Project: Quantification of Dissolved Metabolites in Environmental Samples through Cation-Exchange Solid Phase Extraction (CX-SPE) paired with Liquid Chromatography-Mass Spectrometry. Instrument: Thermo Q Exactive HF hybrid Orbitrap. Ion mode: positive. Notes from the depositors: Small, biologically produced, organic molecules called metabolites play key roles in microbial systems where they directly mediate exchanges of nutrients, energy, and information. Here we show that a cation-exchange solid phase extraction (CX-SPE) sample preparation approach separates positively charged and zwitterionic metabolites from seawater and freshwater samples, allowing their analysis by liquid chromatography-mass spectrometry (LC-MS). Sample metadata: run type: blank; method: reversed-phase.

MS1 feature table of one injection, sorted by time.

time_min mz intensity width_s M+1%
1.08 251.076 1.3e5 2 -
1.08 232.081 1.3e5 3 -
1.08 212.069 1.2e5 2 -
1.08 287.052 1.1e5 3 -
1.08 132.544 1.0e5 3 -
1.08 297.081 9.3e4 2 -
1.08 317.101 9.3e4 1 -
1.08 154.123 9.0e4 5 -
1.08 345.096 8.1e4 2 -
1.08 150.049 7.9e4 2 -
1.08 261.144 7.4e4 2 -
1.08 267.048 7.3e4 2 -
1.08 210.049 7.1e4 2 -
1.08 105.528 6.9e4 2 -
1.08 277.104 6.7e4 2 -
1.08 280.117 6.6e4 1 -
1.08 140.071 6.4e4 6 -
1.08 244.032 6.1e4 2 -
1.08 275.998 5.8e4 2 -
1.08 261.035 5.2e4 2 -
1.09 116.547 2.2e5 3 -
1.09 246.026 1.1e5 3 -
1.09 172.102 9.5e4 2 -
1.09 264.036 9.4e4 2 -
1.09 126.543 5.3e4 3 -
1.09 153.066 5.2e4 10 -
1.09 191.139 2.1e5 3 -
1.09 110.522 1.3e5 3 -
1.09 169.097 9.9e4 3 -
1.09 210.113 7.3e4 6 -
1.09 210.149 6.7e4 4 -
1.09 340.007 6.5e4 2 -
1.09 155.069 6.1e4 7 -
1.10 113.060 2.5e5 6 -
1.10 140.034 1.5e5 5 -
1.10 213.281 9.9e4 3 -
1.10 214.903 9.7e4 3 -
1.10 225.135 7.4e4 2 -
1.10 202.993 5.3e4 17 -
1.10 125.036 2.0e5 2 -
1.11 99.014 9.2e4 3 -
1.11 214.253 6.4e4 4 -
1.11 109.092 1.2e5 3 -
1.11 168.102 9.5e4 5 -
1.11 218.012 7.2e4 3 -
1.12 112.040 2.5e5 3 -
1.12 183.989 8.5e4 3 -
1.12 139.075 7.9e4 17 -
1.12 204.123 7.4e4 4 -
1.12 108.086 5.4e4 2 -
1.12 172.124 5.1e4 2 -
1.12 236.985 5.0e4 16 -
1.13 186.113 1.2e5 3 -
1.13 110.099 5.7e4 3 -
1.13 302.001 7.7e4 3 -
1.13 102.532 5.1e4 12 -
1.14 348.033 3.0e5 3 15
1.14 157.086 6.5e4 5 -
1.14 103.055 5.2e4 3 -
1.14 325.017 1.9e5 3 -
1.14 322.979 1.2e5 3 -
1.14 283.990 8.6e4 3 -
1.14 127.075 8.5e4 2 -
1.14 318.983 8.1e4 3 -
1.14 183.989 7.3e4 13 -
1.14 353.012 5.5e4 3 -
1.14 176.128 5.3e4 3 -
1.14 225.524 5.2e4 10 -
1.15 114.128 5.2e4 4 -
1.15 139.087 5.1e4 7 -
1.15 146.118 5.8e4 3 -
1.16 126.092 1.4e5 3 -
1.16 214.904 1.0e5 2 -
1.16 250.051 5.5e4 8 -
1.17 171.063 6.3e4 2 -
1.17 102.533 6.2e4 11 -
1.17 223.001 4.9e4 4 -
1.17 136.076 2.5e5 3 -
1.18 124.076 2.5e5 3 -
1.18 103.087 1.9e5 3 -
1.18 273.022 4.9e4 40 -
1.19 127.076 1.1e5 5 -
1.20 149.940 1.4e5 156 -
1.20 182.139 1.1e5 2 -
1.21 165.112 3.7e5 2 -
1.21 187.094 2.4e5 3 -
1.21 97.029 2.0e5 4 -
1.21 210.170 1.7e5 3 -
1.21 130.050 5.2e4 5 -
1.21 174.995 5.0e4 17 -
1.22 219.054 1.1e5 3 -
1.22 140.071 6.8e4 5 -
1.22 214.253 6.5e4 4 -
1.22 151.938 4.9e4 98 -
1.22 117.091 2.9e5 2 -
1.22 152.128 1.8e5 3 -
1.22 112.040 1.5e5 4 -
1.22 116.547 1.1e5 3 -
1.22 213.925 8.9e4 3 -
1.23 241.028 8.3e4 2 -
1.23 128.055 7.4e4 5 -
1.23 152.037 6.3e4 3 -
1.23 216.096 3.0e5 21 -
1.23 141.047 9.8e4 43 -
1.23 199.115 5.4e4 5 -
1.25 183.113 1.7e5 3 -
1.25 211.039 8.3e4 3 -
1.25 266.161 6.0e4 2 -
1.25 131.082 5.5e4 19 -
1.25 199.169 4.9e4 34 -
1.25 203.023 2.1e5 3 -
1.25 230.048 1.7e5 3 -
1.25 188.023 1.4e5 3 -
1.25 170.013 1.0e5 3 -
1.25 244.050 1.0e5 3 -
1.25 188.032 9.2e4 4 -
1.25 221.033 7.6e4 3 -
1.25 120.039 7.0e4 3 -
1.25 97.008 5.7e4 124 -
1.26 232.058 2.2e5 3 -
1.26 206.067 5.8e4 3 -
1.26 148.039 1.8e5 4 -
1.26 166.050 1.8e5 4 -
1.26 260.151 1.3e5 120 -
1.26 252.046 5.7e4 15 -
1.27 127.076 1.2e5 3 -
1.27 173.071 9.7e4 13 -
1.27 197.100 2.5e5 3 -
1.27 180.102 1.6e5 4 -
1.27 99.081 1.5e5 10 -
1.27 119.049 1.3e5 3 -
1.27 107.542 7.0e4 3 -
1.28 130.967 1.4e5 69 -
1.28 110.522 1.0e5 3 -
1.28 206.085 6.9e4 3 -
1.29 244.086 2.7e5 3 10
1.29 221.070 1.7e5 3 -
1.29 139.050 1.7e5 3 -
1.29 219.032 9.7e4 3 -
1.29 120.057 9.4e4 3 -
1.29 140.570 9.4e4 2 -
1.29 214.126 7.3e4 3 -
1.29 129.062 1.1e5 3 -
1.29 126.055 6.1e4 11 -
1.30 107.086 3.7e5 3 -
1.30 111.081 2.6e5 4 -
1.30 206.175 2.3e5 3 -
1.30 129.555 1.7e5 3 -
1.30 132.057 8.0e4 2 -
1.30 120.549 7.8e4 2 -
1.30 105.070 6.2e4 6 -
1.30 152.570 4.9e4 2 -
1.31 245.070 1.7e5 3 -
1.31 141.062 1.5e5 3 -
1.31 135.044 1.5e5 10 -
1.31 134.060 1.2e5 3 -
1.31 106.066 8.1e4 3 -
1.31 224.128 8.2e4 4 -
1.31 304.007 6.4e4 3 -
1.31 155.069 5.3e4 4 -
1.32 110.522 1.2e5 2 -
1.32 201.110 9.0e4 3 -
1.32 277.105 7.9e4 3 -
1.32 139.052 5.9e4 2 -
1.33 140.034 1.3e5 5 -
1.33 99.014 1.0e5 13 -
1.33 228.032 6.6e4 3 -
1.33 235.118 6.4e4 3 -
1.33 204.967 6.0e4 52 -
1.33 226.039 5.6e4 2 -
1.33 147.055 5.0e4 7 -
1.34 298.186 2.6e5 3 -
1.34 270.155 2.5e5 3 -
1.34 212.060 2.5e5 3 -
1.34 208.028 2.1e5 3 -
1.34 275.110 2.0e5 3 -
1.34 235.049 1.6e5 3 -
1.34 173.129 1.2e5 2 -
1.34 185.012 1.0e5 2 -
1.34 134.036 8.9e4 2 -
1.34 235.075 7.6e4 4 -
1.34 273.030 6.6e4 2 -
1.34 172.977 6.4e4 101 -
1.34 122.529 6.4e4 2 -
1.34 253.086 5.8e4 3 -
1.34 127.047 3.6e5 3 -
1.34 217.038 3.1e5 3 -
1.34 258.065 2.5e5 3 -
1.34 253.128 2.2e5 3 -
1.34 136.052 1.3e5 3 -
1.34 129.055 1.1e5 4 -
1.34 189.044 1.1e5 3 -
1.34 213.075 9.5e4 3 -
1.34 233.011 7.7e4 3 -
1.34 194.049 6.3e4 3 -
1.34 163.568 6.1e4 2 -
1.34 249.055 5.7e4 3 -
1.34 303.112 5.5e4 2 -
1.34 175.076 5.3e4 2 -
1.34 125.031 5.3e4 2 -
1.34 145.544 5.0e4 2 -
1.34 221.060 5.0e4 4 -
1.35 139.056 5.7e4 2 -
1.36 97.065 2.1e5 11 -
1.36 110.522 1.2e5 2 -
1.36 412.074 1.8e5 2 -
1.36 316.197 6.5e4 4 -
1.36 327.039 5.8e4 3 -
1.36 155.045 5.5e4 5 -
1.36 151.092 5.2e4 5 -
1.36 480.010 5.0e4 2 -
1.37 150.085 2.1e5 3 -
1.37 497.037 2.0e5 3 26
1.37 367.028 1.8e5 3 -
1.37 184.133 1.6e5 3 -
1.37 326.001 1.2e5 3 -
1.37 279.995 1.1e5 3 -
1.37 305.044 1.1e5 3 -
1.37 312.012 8.8e4 3 -
1.37 210.044 8.0e4 5 -
1.37 183.102 8.0e4 3 -
1.37 346.071 7.6e4 3 -
1.37 252.144 6.7e4 2 -
1.37 493.078 5.8e4 3 -
1.37 394.989 5.6e4 4 -
1.37 218.048 5.4e4 3 -
1.37 353.997 4.9e4 2 -
1.38 298.006 2.6e5 3 -
1.38 316.017 2.1e5 3 18
1.38 332.999 1.8e5 4 -
1.38 166.086 1.4e5 4 -
1.38 244.986 1.2e5 4 -
1.38 378.021 8.3e4 3 -
1.38 344.011 8.0e4 3 -
1.38 287.105 7.8e4 3 -
1.38 501.992 5.7e4 2 -
1.38 323.055 5.4e4 3 -
1.38 126.092 1.9e5 5 -
1.38 211.115 1.1e5 2 -
1.38 214.903 7.8e4 2 -
1.38 340.965 6.2e4 3 -
1.38 123.536 5.7e4 4 -
1.38 334.995 5.0e4 4 -
1.38 198.149 4.9e4 3 -
1.39 110.522 1.3e5 1 -
1.39 97.040 8.6e4 3 -
1.39 143.070 1.3e5 5 -
1.39 126.039 6.9e4 4 -
1.40 173.081 1.4e5 2 -
1.41 226.039 1.0e5 4 -
1.41 99.014 9.5e4 4 -
1.41 154.086 6.1e4 9 -
1.41 134.036 1.2e5 3 -
1.42 127.039 2.2e5 3 -
1.42 197.941 2.2e5 3 -
1.42 173.081 1.9e5 2 -
1.42 230.048 2.9e5 3 -
1.42 214.253 5.7e4 2 -
1.43 213.925 9.3e4 2 -
1.44 216.096 2.8e5 71 -
1.44 391.039 1.1e5 3 -
1.44 155.045 1.1e5 3 -
1.44 253.577 5.3e4 26 -
1.44 220.051 5.1e4 64 -
1.44 350.012 1.2e5 3 -
1.44 160.133 8.4e4 3 -
1.44 368.023 5.8e4 3 -
1.45 184.540 1.4e5 98 -
1.45 128.071 6.6e4 5 -
1.45 110.522 1.5e5 2 -
1.45 99.014 8.5e4 2 -
1.45 102.533 6.9e4 16 -
1.45 294.000 6.7e4 76 -
1.46 136.051 6.8e4 3 -
1.46 180.102 2.6e5 4 -
1.47 180.066 6.3e4 4 -
1.47 130.065 3.8e5 4 9
1.47 157.086 1.2e5 8 -
1.47 183.149 1.1e5 2 -
1.47 162.055 8.7e4 3 -
1.47 277.098 7.6e4 18 -
1.47 149.096 5.0e4 16 -
1.48 155.118 1.4e5 2 -
1.48 110.522 1.3e5 2 -
1.48 125.060 1.1e5 5 -
1.48 168.565 9.5e4 42 -
1.48 155.070 6.3e4 13 -
1.48 208.133 6.2e4 7 -
1.48 109.065 1.0e5 14 -
1.48 185.117 7.3e4 8 -
1.48 185.559 5.5e4 19 -
1.49 146.060 1.0e5 3 -
1.49 146.118 6.6e4 3 -
1.50 128.107 2.3e5 4 -
1.50 99.014 1.1e5 9 -
1.52 110.522 1.5e5 3 -
1.52 245.100 5.3e4 2 -
1.53 183.113 7.4e4 3 -
1.53 179.128 2.0e5 3 -
1.53 224.186 1.3e5 3 -
1.53 197.100 9.4e4 3 -
1.53 196.155 7.2e4 3 -
1.53 232.154 7.1e4 15 -
1.54 201.110 1.1e5 3 -
1.54 97.515 9.7e4 117 -
1.54 214.903 9.2e4 7 -
1.54 213.280 9.2e4 16 -
1.56 147.102 6.5e4 3 -
1.57 174.954 1.2e5 259 -
1.57 166.144 1.1e5 4 -
1.57 233.070 9.6e4 5 -
1.57 123.081 8.2e4 15 -
1.57 123.555 7.6e4 4 -
1.57 131.107 1.8e5 4 -
1.57 117.091 1.6e5 3 -
1.57 188.128 9.9e4 4 -
1.57 181.084 5.8e4 3 -
1.58 141.091 3.4e5 4 11
1.58 135.062 7.3e4 3 -
1.58 113.097 2.9e5 3 -
1.59 172.133 6.9e4 4 -
1.59 173.129 6.2e4 3 -
1.59 248.186 1.8e5 10 15
1.59 157.086 7.6e4 7 -
1.59 141.984 5.0e4 16 -
1.60 167.107 2.2e5 15 -
1.60 225.110 1.9e5 11 -
1.60 185.117 8.8e4 7 -
1.61 123.056 7.2e4 4 -
1.61 245.186 5.9e4 3 -
1.62 167.045 1.7e5 3 -
1.62 96.081 7.1e4 5 -
1.63 110.060 2.5e5 8 -
1.63 159.149 1.1e5 4 -
1.63 222.999 6.6e4 9 -
1.63 138.063 5.7e4 3 -
1.63 136.073 2.6e5 4 -
1.63 138.091 1.4e5 4 -
1.63 158.118 1.3e5 5 -
1.63 131.930 8.7e4 81 -
1.63 136.112 7.8e4 10 -
1.63 126.555 6.9e4 3 -
1.64 218.139 1.4e5 4 -
1.64 99.014 1.0e5 6 -
1.64 161.065 7.7e4 3 -
1.64 321.131 5.4e4 4 -
1.64 239.070 4.9e4 4 -
1.65 155.107 1.4e5 6 -
1.66 140.034 1.5e5 26 -
1.67 314.181 2.6e5 4 13
1.67 342.213 1.3e5 4 -
1.67 319.137 1.3e5 4 -
1.67 174.055 1.0e5 4 -
1.67 188.128 9.1e4 3 -
1.67 297.155 7.9e4 3 -
1.67 392.059 7.3e4 3 -
1.67 351.033 5.3e4 5 -
1.68 302.197 1.6e5 3 -
1.69 264.069 3.7e5 3 13
1.69 213.110 1.2e5 3 -
1.69 236.186 8.1e4 4 -
1.69 191.128 6.6e4 3 -
1.70 111.044 2.9e5 4 -
1.70 139.075 1.0e5 6 -
1.70 136.076 5.1e4 10 -
1.71 157.086 7.4e4 3 -
1.72 214.903 8.6e4 6 -
1.72 258.170 6.1e4 3 -
1.72 190.144 1.9e5 3 -
1.72 147.055 6.3e4 3 -
1.73 99.014 8.8e4 4 -
1.75 110.522 1.5e5 16 -
1.75 114.074 1.2e5 4 -
1.75 102.533 7.1e4 20 -
1.75 170.118 1.1e5 11 -
1.75 188.128 8.7e4 3 -
1.75 189.066 8.1e4 3 -
1.75 142.123 7.7e4 5 -
1.75 160.133 7.0e4 4 -
1.75 223.000 5.8e4 22 -
1.76 157.086 8.7e4 4 -
1.76 193.144 2.5e5 6 10
1.76 238.201 2.2e5 5 14
1.76 125.060 1.7e5 4 -
1.76 210.170 6.3e4 5 -
1.78 113.060 2.0e5 9 -
1.79 99.014 9.0e4 8 -
1.79 197.129 1.9e5 3 -
1.79 113.096 9.2e4 4 -
1.80 188.563 2.0e5 3 -
1.81 130.159 1.5e5 4 -
1.81 93.070 5.6e4 14 -
1.82 117.103 1.5e5 5 -
1.82 214.903 6.6e4 4 -
1.82 151.073 1.1e5 3 -
1.83 138.055 3.0e5 3 -
1.83 150.055 5.1e4 5 -
1.83 214.253 5.2e4 2 -
1.84 130.008 3.5e5 328 -
1.84 188.563 2.3e5 4 -
